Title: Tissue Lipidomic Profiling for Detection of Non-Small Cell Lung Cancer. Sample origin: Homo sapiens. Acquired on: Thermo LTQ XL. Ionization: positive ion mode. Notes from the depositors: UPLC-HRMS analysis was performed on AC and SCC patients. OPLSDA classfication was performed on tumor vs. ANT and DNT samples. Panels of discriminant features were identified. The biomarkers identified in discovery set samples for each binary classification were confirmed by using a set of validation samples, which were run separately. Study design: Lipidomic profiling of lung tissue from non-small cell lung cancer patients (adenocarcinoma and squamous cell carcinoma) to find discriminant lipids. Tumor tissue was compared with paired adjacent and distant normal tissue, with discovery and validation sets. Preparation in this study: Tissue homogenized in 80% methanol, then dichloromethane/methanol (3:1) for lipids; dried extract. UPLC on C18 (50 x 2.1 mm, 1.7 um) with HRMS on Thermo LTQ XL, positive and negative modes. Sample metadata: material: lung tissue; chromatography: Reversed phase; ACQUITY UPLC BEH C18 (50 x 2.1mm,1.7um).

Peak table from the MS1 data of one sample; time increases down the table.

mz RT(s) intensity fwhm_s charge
820.6204 415 5.5e7 17 1
718.5737 419 9.5e7 21 1
766.5376 419 3.1e7 17 1
338.3415 419 1.5e7 38 1
772.5849 422 4.2e8 11 1
798.5990 422 2.1e7 15 1
834.6004 424 5.4e8 13 1
810.6005 424 5.4e8 13 1
780.5892 426 1.5e7 13 1
724.5282 428 1.5e9 19 1
663.4536 428 5.4e8 11 1
680.4797 428 1.9e8 11 1
583.5082 428 1.5e7 17 1
837.6168 430 3.6e7 19 1
744.5897 432 3.2e8 15 1
792.5892 434 2.1e7 13 1
750.5434 436 8.5e8 12 1
770.6052 436 2.7e8 12 1
768.5530 436 2.0e7 12 1
719.6054 436 2.0e7 12 1
754.5356 438 2.3e7 11 1
538.5198 441 9.4e8 8 1
520.5092 441 8.2e8 8 1
768.5891 441 7.5e7 11 1
560.5010 441 5.6e7 8 1
1076.0304 441 3.8e7 8 1
776.5578 441 3.7e7 15 1
264.2682 441 2.5e7 8 1
629.5494 441 2.1e7 11 1
704.5575 441 2.1e7 8 1
502.4982 441 1.5e7 8 1
756.5493 443 1.6e7 11 1
998.2869 443 1.5e7 11 1
906.6050 443 1.5e7 11 1
734.5694 447 4.6e9 15 1
184.0732 447 5.2e7 29 1
838.5575 447 3.4e7 12 1
731.6054 451 2.2e8 15 1
814.5578 453 6.1e7 15 1
760.5853 457 3.5e9 15 1
